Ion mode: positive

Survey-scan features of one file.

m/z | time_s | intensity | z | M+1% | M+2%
607.594 | 999 | 5.8e1 | - | - | -
686.640 | 999 | 5.2e1 | - | - | -
658.613 | 999 | 5.2e1 | - | - | -
577.542 | 999 | 4.9e1 | - | - | -
659.624 | 999 | 4.1e1 | - | - | -
512.507 | 999 | 3.5e1 | - | - | -
586.522 | 999 | 2.9e1 | - | - | -
556.447 | 999 | 2.5e1 | - | - | -
496.468 | 999 | 2.4e1 | - | - | -
424.358 | 999 | 2.3e1 | - | - | -
136.023 | 999 | 2.3e1 | - | - | -
105.958 | 999 | 1.4e1 | - | - | -
674.652 | 1000 | 5.5e1 | - | - | -
698.648 | 1000 | 3.0e1 | - | - | -
422.330 | 1000 | 2.5e1 | - | - | -
644.609 | 1001 | 5.6e1 | - | - | -
443.331 | 1001 | 3.1e1 | - | - | -
384.329 | 1001 | 1.1e1 | - | - | -
630.595 | 1001 | 6.2e1 | - | - | -
664.658 | 1001 | 5.8e1 | - | - | -
182.189 | 1001 | 5.2e1 | - | - | -
690.667 | 1001 | 5.0e1 | - | - | -
663.477 | 1001 | 3.8e1 | - | - | -
547.500 | 1001 | 3.4e1 | - | - | -
265.964 | 1001 | 1.5e1 | - | - | -
678.677 | 1002 | 5.1e1 | - | - | -
783.585 | 1002 | 4.6e1 | - | - | -
519.459 | 1002 | 2.5e1 | - | - | -
542.572 | 1002 | 2.2e1 | - | - | -
581.565 | 1002 | 5.3e1 | - | - | -
565.541 | 1002 | 5.0e1 | - | - | -
645.600 | 1002 | 4.7e1 | - | - | -
537.506 | 1002 | 3.9e1 | - | - | -
673.629 | 1002 | 3.0e1 | - | - | -
491.404 | 1002 | 2.5e1 | - | - | -
372.324 | 1002 | 2.4e1 | - | - | -
705.711 | 1002 | 1.7e1 | - | - | -
147.930 | 1002 | 1.0e1 | - | - | -
587.524 | 1003 | 3.3e1 | - | - | -
143.955 | 1003 | 1.5e1 | - | - | -
473.397 | 1003 | 1.4e1 | - | - | -
658.620 | 1003 | 5.4e1 | - | - | -
638.643 | 1003 | 5.1e1 | - | - | -
523.503 | 1003 | 2.5e1 | - | - | -
506.471 | 1003 | 2.4e1 | - | - | -
746.696 | 1003 | 2.4e1 | - | - | -
676.648 | 1004 | 5.8e1 | - | - | -
595.589 | 1004 | 5.6e1 | - | - | -
674.643 | 1004 | 4.9e1 | - | - | -
647.628 | 1004 | 4.2e1 | - | - | -
629.559 | 1004 | 4.2e1 | - | - | -
484.374 | 1004 | 1.8e1 | - | - | -
568.570 | 1004 | 6.2e1 | - | - | -
593.573 | 1004 | 5.5e1 | - | - | -
586.531 | 1004 | 4.3e1 | - | - | -
518.472 | 1004 | 2.1e1 | - | - | -
380.338 | 1004 | 2.0e1 | - | - | -
633.608 | 1005 | 5.3e1 | - | - | -
406.329 | 1005 | 3.9e1 | - | - | -
570.465 | 1005 | 3.0e1 | - | - | -
102.127 | 1005 | 2.9e1 | - | - | -
507.460 | 1005 | 2.9e1 | - | - | -
485.374 | 1005 | 1.2e1 | - | - | -
526.531 | 1005 | 4.3e1 | - | - | -
563.519 | 1005 | 4.2e1 | - | - | -
547.483 | 1005 | 3.4e1 | - | - | -
495.453 | 1005 | 1.7e1 | - | - | -
576.545 | 1006 | 5.9e1 | - | - | -
652.644 | 1006 | 5.1e1 | - | - | -
704.694 | 1006 | 4.4e1 | - | - | -
535.494 | 1006 | 3.8e1 | - | - | -
560.520 | 1006 | 3.1e1 | - | - | -
559.497 | 1006 | 2.8e1 | - | - | -
752.724 | 1006 | 2.1e1 | - | - | -
479.425 | 1006 | 1.6e1 | - | - | -
486.505 | 1006 | 1.3e1 | - | - | -
588.537 | 1006 | 5.9e1 | - | - | -
682.632 | 1006 | 4.2e1 | - | - | -
357.261 | 1006 | 4.0e1 | - | - | -
589.540 | 1006 | 3.7e1 | - | - | -
611.513 | 1006 | 2.0e1 | - | - | -
336.311 | 1006 | 1.8e1 | - | - | -
483.464 | 1006 | 1.2e1 | - | - | -
693.456 | 1006 | 1.0e1 | - | - | -
651.643 | 1007 | 5.8e1 | - | - | -
663.642 | 1007 | 3.9e1 | - | - | -
103.956 | 1007 | 2.4e1 | - | - | -
484.384 | 1007 | 2.2e1 | - | - | -
766.714 | 1007 | 1.9e1 | - | - | -
250.180 | 1007 | 1.8e1 | - | - | -
776.748 | 1007 | 1.3e1 | - | - | -
562.531 | 1007 | 5.8e1 | - | - | -
581.577 | 1007 | 5.6e1 | - | - | -
577.539 | 1007 | 4.9e1 | - | - | -
649.621 | 1007 | 4.8e1 | - | - | -
565.550 | 1007 | 4.5e1 | - | - | -
679.681 | 1007 | 3.0e1 | - | - | -
556.579 | 1007 | 2.4e1 | - | - | -
513.402 | 1007 | 1.7e1 | - | - | -
512.402 | 1007 | 1.6e1 | - | - | -
476.409 | 1007 | 1.5e1 | - | - | -
499.389 | 1007 | 1.3e1 | - | - | -
136.021 | 1007 | 1.2e1 | - | - | -
116.107 | 1007 | 1.2e1 | - | - | -
630.583 | 1008 | 6.4e1 | - | - | -
568.581 | 1008 | 5.9e1 | - | - | -
678.666 | 1008 | 5.6e1 | - | - | -
718.676 | 1008 | 3.8e1 | - | - | -
673.635 | 1008 | 3.7e1 | - | - | -
569.577 | 1008 | 2.7e1 | - | - | -
715.671 | 1008 | 2.2e1 | - | - | -
579.556 | 1008 | 5.5e1 | - | - | -
656.603 | 1008 | 4.4e1 | - | - | -
560.501 | 1008 | 4.3e1 | - | - | -
574.513 | 1008 | 3.9e1 | - | - | -
537.514 | 1008 | 3.8e1 | - | - | -
385.289 | 1008 | 3.3e1 | - | - | -
559.483 | 1008 | 2.8e1 | - | - | -
545.488 | 1008 | 2.5e1 | - | - | -
102.130 | 1008 | 2.4e1 | - | - | -
102.089 | 1008 | 2.1e1 | - | - | -
265.965 | 1008 | 1.4e1 | - | - | -
575.535 | 1009 | 5.5e1 | - | - | -
690.678 | 1009 | 5.3e1 | - | - | -
628.571 | 1009 | 4.8e1 | - | - | -
641.591 | 1009 | 3.8e1 | - | - | -
496.486 | 1009 | 3.7e1 | - | - | -
627.572 | 1009 | 3.5e1 | - | - | -
665.670 | 1009 | 3.5e1 | - | - | -
597.611 | 1009 | 3.4e1 | - | - | -
732.716 | 1009 | 2.6e1 | - | - | -
170.095 | 1009 | 1.7e1 | - | - | -
477.421 | 1009 | 1.7e1 | - | - | -
341.255 | 1009 | 1.5e1 | - | - | -
718.697 | 1010 | 4.6e1 | - | - | -
617.575 | 1010 | 4.2e1 | - | - | -
603.553 | 1010 | 4.2e1 | - | - | -
638.645 | 1010 | 6.4e1 | - | - | -
536.172 | 1010 | 4.8e1 | - | - | -
688.663 | 1010 | 4.4e1 | - | - | -
615.538 | 1010 | 4.3e1 | - | - | -
586.521 | 1010 | 4.2e1 | - | - | -
313.234 | 1010 | 2.7e1 | - | - | -
748.623 | 1010 | 2.0e1 | - | - | -
664.436 | 1010 | 1.5e1 | - | - | -
666.673 | 1011 | 4.6e1 | - | - | -
182.193 | 1011 | 4.6e1 | - | - | -
675.641 | 1011 | 3.8e1 | - | - | -
643.589 | 1011 | 3.7e1 | - | - | -
443.330 | 1011 | 3.5e1 | - | - | -
598.494 | 1011 | 3.3e1 | - | - | -
545.460 | 1011 | 2.3e1 | - | - | -
518.453 | 1011 | 2.1e1 | - | - | -
706.510 | 1011 | 1.3e1 | - | - | -
526.528 | 1011 | 3.8e1 | 1 | 45 | -
507.460 | 1011 | 3.4e1 | - | - | -
697.632 | 1011 | 3.0e1 | - | - | -
542.561 | 1011 | 2.8e1 | - | - | -
492.450 | 1011 | 2.1e1 | - | - | -
625.645 | 1011 | 1.9e1 | - | - | -
705.530 | 1011 | 1.3e1 | - | - | -
619.587 | 1012 | 6.5e1 | - | - | -
642.587 | 1012 | 4.8e1 | - | - | -
553.539 | 1012 | 4.8e1 | - | - | -
535.488 | 1012 | 4.0e1 | - | - | -
399.306 | 1012 | 3.3e1 | - | - | -
687.655 | 1012 | 2.6e1 | - | - | -
538.164 | 1012 | 2.0e1 | - | - | -
676.656 | 1012 | 6.0e1 | - | - | -
660.641 | 1012 | 5.5e1 | - | - | -
593.574 | 1012 | 5.3e1 | - | - | -
536.507 | 1012 | 4.8e1 | - | - | -
629.571 | 1012 | 4.7e1 | - | - | -
589.532 | 1012 | 4.1e1 | - | - | -
146.985 | 1012 | 3.6e1 | - | - | -
401.289 | 1012 | 3.6e1 | - | - | -
508.476 | 1012 | 3.3e1 | - | - | -
385.285 | 1012 | 3.2e1 | - | - | -
708.500 | 1012 | 2.0e1 | - | - | -
703.689 | 1012 | 1.8e1 | - | - | -
538.528 | 1013 | 6.2e1 | - | - | -
673.630 | 1013 | 4.4e1 | - | - | -
586.532 | 1013 | 3.5e1 | - | - | -
519.459 | 1013 | 2.9e1 | - | - | -
520.476 | 1013 | 2.8e1 | - | - | -
313.239 | 1013 | 2.6e1 | - | - | -
528.439 | 1013 | 2.5e1 | - | - | -
609.607 | 1013 | 5.1e1 | - | - | -
617.568 | 1013 | 4.7e1 | - | - | -
727.670 | 1013 | 2.0e1 | - | - | -
577.541 | 1014 | 5.4e1 | - | - | -
688.655 | 1014 | 4.9e1 | - | - | -
645.600 | 1014 | 4.8e1 | - | - | -
677.656 | 1014 | 4.0e1 | - | - | -
716.694 | 1014 | 3.5e1 | - | - | -
750.537 | 1014 | 3.4e1 | - | - | -
495.461 | 1014 | 2.0e1 | - | - | -
484.483 | 1014 | 1.6e1 | - | - | -
384.350 | 1014 | 1.1e1 | - | - | -
170.098 | 1014 | 1.0e1 | - | - | -
